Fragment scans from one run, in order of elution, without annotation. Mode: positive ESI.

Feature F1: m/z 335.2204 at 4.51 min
minor (up to 10%): [81.0704 / 89.0611 / 91.0548 / 93.0704 / 95.0860 / 97.1026 / 107.0858 / 109.1014 / 111.0806 / 121.1016 / 123.0820 / 125.0962 / 133.1029 / 135.0821 / 147.1166 / 151.1117 / 167.1067 / 273.2256 / 295.1328 / 317.2153 / 319.2320]
dominant (over 50%): [335.2189]

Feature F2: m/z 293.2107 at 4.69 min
intermediate (10 to 50%): [79.0548 / 83.0860 / 105.0701 / 109.1014 / 119.0857 / 121.1013 / 125.0963 / 135.1167 / 137.0961 / 147.1167 / 149.0960]
dominant (over 50%): [81.0704 / 93.0703 / 95.0496 / 95.0859 / 99.0809 / 107.0858 / 133.1012 / 151.1116 / 163.1114 / 275.2001 / 277.2206]

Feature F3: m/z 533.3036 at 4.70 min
intermediate (10 to 50%): [83.0869 / 99.0445 / 109.0665 / 109.1025 / 111.0819 / 121.1027 / 123.0821 / 133.0875 / 139.0768 / 189.1147 / 245.1411 / 277.1816 / 517.3250]
dominant (over 50%): [81.0705 / 89.0603 / 93.0704 / 95.0859 / 97.1026 / 107.0858 / 125.0963 / 191.1074 / 227.1313]

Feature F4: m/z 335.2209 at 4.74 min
minor (up to 10%): [81.0703 / 89.0601 / 93.0703 / 95.0859 / 107.0856 / 125.0959 / 133.1011 / 145.1009 / 189.1120 / 199.1477 / 242.1377 / 248.2001 / 289.2154]
intermediate (10 to 50%): [109.1014 / 123.1169 / 124.1121 / 160.0755 / 173.1320 / 201.1636 / 271.2051]
dominant (over 50%): [136.0523 / 335.2188]

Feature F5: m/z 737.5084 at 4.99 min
minor (up to 10%): [81.0704 / 89.0601 / 93.0704 / 95.0495 / 95.0859 / 97.1015 / 107.0857 / 109.0648 / 109.1014 / 119.0860 / 125.0962 / 133.0860 / 184.0757 / 189.1146 / 227.1273 / 721.4526]
dominant (over 50%): [737.5021]

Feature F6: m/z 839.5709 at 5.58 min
dominant (over 50%): [839.5694]

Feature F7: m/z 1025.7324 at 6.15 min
minor (up to 10%): [89.0610 / 117.0919 / 133.0874 / 173.1556]
dominant (over 50%): [1025.7311]

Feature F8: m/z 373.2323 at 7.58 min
minor (up to 10%): [283.2654]
intermediate (10 to 50%): [328.2295]
dominant (over 50%): [90.9771 / 327.2266]

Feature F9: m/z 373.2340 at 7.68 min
minor (up to 10%): [283.2672 / 327.1930]
intermediate (10 to 50%): [328.2293 / 373.2363]
dominant (over 50%): [90.9771 / 327.2265]

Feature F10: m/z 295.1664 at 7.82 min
minor (up to 10%): [235.8703 / 249.8877 / 249.9125 / 253.8851]
intermediate (10 to 50%): [80.9491 / 90.9771 / 115.9642 / 135.9702 / 172.0869 / 194.9466 / 213.1132 / 231.8991 / 231.9557 / 232.8706 / 232.9232 / 249.9667 / 250.9337 / 254.1398 / 267.8967 / 290.8822]
dominant (over 50%): [117.9597 / 295.1663]

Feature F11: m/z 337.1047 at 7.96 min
minor (up to 10%): [118.9443 / 124.0880 / 136.9554 / 149.0728 / 213.1165 / 244.8877 / 246.8902 / 272.8693 / 274.8665 / 290.8828 / 292.8763 / 298.8292 / 308.8134 / 310.8558 / 314.3610 / 314.8221 / 314.8601 / 315.8900 / 326.8232 / 331.8629]
intermediate (10 to 50%): [296.1501]
dominant (over 50%): [337.1041]

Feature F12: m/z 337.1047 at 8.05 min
minor (up to 10%): [84.9610 / 131.9436 / 149.0728 / 290.8838 / 296.1551 / 314.8250 / 314.8590]
intermediate (10 to 50%): [315.8907]
dominant (over 50%): [337.1042]

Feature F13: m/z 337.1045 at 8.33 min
minor (up to 10%): [79.9859 / 81.0401 / 102.0290 / 325.7498]
intermediate (10 to 50%): [315.8891]
dominant (over 50%): [337.1037]

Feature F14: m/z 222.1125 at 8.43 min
minor (up to 10%): [91.0550 / 114.9493 / 135.0454 / 153.9608 / 182.9633 / 200.0005]
intermediate (10 to 50%): [113.9639 / 119.0496 / 131.9764 / 132.9603 / 137.9662 / 141.9587 / 156.9826 / 159.9693 / 165.0566 / 174.9932 / 178.1252 / 200.0198]
dominant (over 50%): [155.9746 / 177.9589 / 200.9721 / 222.1160]

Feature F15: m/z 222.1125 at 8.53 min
minor (up to 10%): [91.0556 / 93.0712 / 131.9758 / 182.9636 / 200.0000]
intermediate (10 to 50%): [113.9641 / 119.0508 / 132.9606 / 137.9658 / 141.9586 / 156.9826 / 159.9478 / 159.9690 / 163.0412 / 165.0567 / 174.9934 / 178.1228 / 200.0196]
dominant (over 50%): [155.9745 / 177.9565 / 200.9723 / 222.1160]

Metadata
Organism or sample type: Homo sapiens
Instrument: Q Exactive
Preparation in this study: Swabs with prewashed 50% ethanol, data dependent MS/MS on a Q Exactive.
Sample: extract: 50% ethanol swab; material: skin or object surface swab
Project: MS Group 4 Person 4.1 through 4.4
